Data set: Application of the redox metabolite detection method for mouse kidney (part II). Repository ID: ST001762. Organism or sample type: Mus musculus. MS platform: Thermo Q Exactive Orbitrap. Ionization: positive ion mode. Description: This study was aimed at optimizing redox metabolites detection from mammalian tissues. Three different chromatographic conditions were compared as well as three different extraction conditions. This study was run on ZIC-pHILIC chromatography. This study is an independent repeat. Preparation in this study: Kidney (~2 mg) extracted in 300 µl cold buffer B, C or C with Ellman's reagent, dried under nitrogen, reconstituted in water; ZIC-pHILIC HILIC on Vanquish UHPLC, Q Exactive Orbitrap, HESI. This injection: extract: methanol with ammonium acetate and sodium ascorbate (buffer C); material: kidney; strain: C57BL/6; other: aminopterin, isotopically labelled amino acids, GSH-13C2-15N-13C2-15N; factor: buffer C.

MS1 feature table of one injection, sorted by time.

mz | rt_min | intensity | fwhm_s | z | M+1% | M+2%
267.108 | 9.49 | 1.8e5 | 10 | - | - | -
255.095 | 9.49 | 1.8e5 | 9 | - | - | -
231.134 | 9.49 | 1.7e5 | 13 | - | - | -
262.140 | 9.49 | 1.7e5 | 12 | - | - | -
246.181 | 9.49 | 1.7e5 | 6 | - | - | -
196.073 | 9.49 | 1.6e5 | 13 | - | - | -
365.105 | 9.49 | 1.5e5 | 15 | - | - | -
364.186 | 9.49 | 1.5e5 | 9 | - | - | -
291.128 | 9.49 | 1.4e5 | 13 | - | - | -
306.129 | 9.49 | 1.4e5 | 13 | - | - | -
258.219 | 9.49 | 1.3e5 | 10 | - | - | -
296.066 | 9.49 | 1.2e5 | 7 | - | - | -
137.046 | 9.49 | 1.2e5 | 15 | - | - | -
231.117 | 9.49 | 1.1e5 | 12 | - | - | -
372.151 | 9.52 | 4.6e5 | 13 | - | - | -
228.196 | 9.52 | 3.0e5 | 23 | - | - | -
233.059 | 9.52 | 3.0e5 | 13 | - | - | -
232.043 | 9.52 | 2.8e5 | 15 | - | - | -
295.096 | 9.52 | 1.8e5 | 15 | - | - | -
329.192 | 9.52 | 1.8e5 | 10 | - | - | -
174.128 | 9.52 | 1.6e5 | 13 | - | - | -
238.092 | 9.52 | 1.6e5 | 12 | - | - | -
278.124 | 9.52 | 1.6e5 | 16 | - | - | -
242.078 | 9.52 | 1.5e5 | 12 | - | - | -
237.196 | 9.52 | 1.3e5 | 19 | - | - | -
309.165 | 9.52 | 1.2e5 | 9 | - | - | -
382.124 | 9.52 | 1.1e5 | 7 | - | - | -
179.048 | 9.54 | 9.1e5 | 16 | - | - | -
637.158 | 9.54 | 8.3e5 | 10 | 1 | 22 | -
144.982 | 9.54 | 7.6e5 | 440 | - | - | -
190.107 | 9.54 | 4.8e5 | 41 | - | - | -
76.022 | 9.54 | 4.3e5 | 15 | - | - | -
382.077 | 9.54 | 3.6e5 | 13 | - | - | -
168.044 | 9.54 | 3.5e5 | 18 | - | - | -
204.134 | 9.54 | 3.4e5 | 13 | - | - | -
198.089 | 9.54 | 3.1e5 | 15 | - | - | -
391.284 | 9.54 | 3.0e5 | 96 | - | - | -
317.170 | 9.54 | 2.6e5 | 13 | - | - | -
202.071 | 9.54 | 2.5e5 | 15 | - | - | -
162.022 | 9.54 | 1.9e5 | 10 | - | - | -
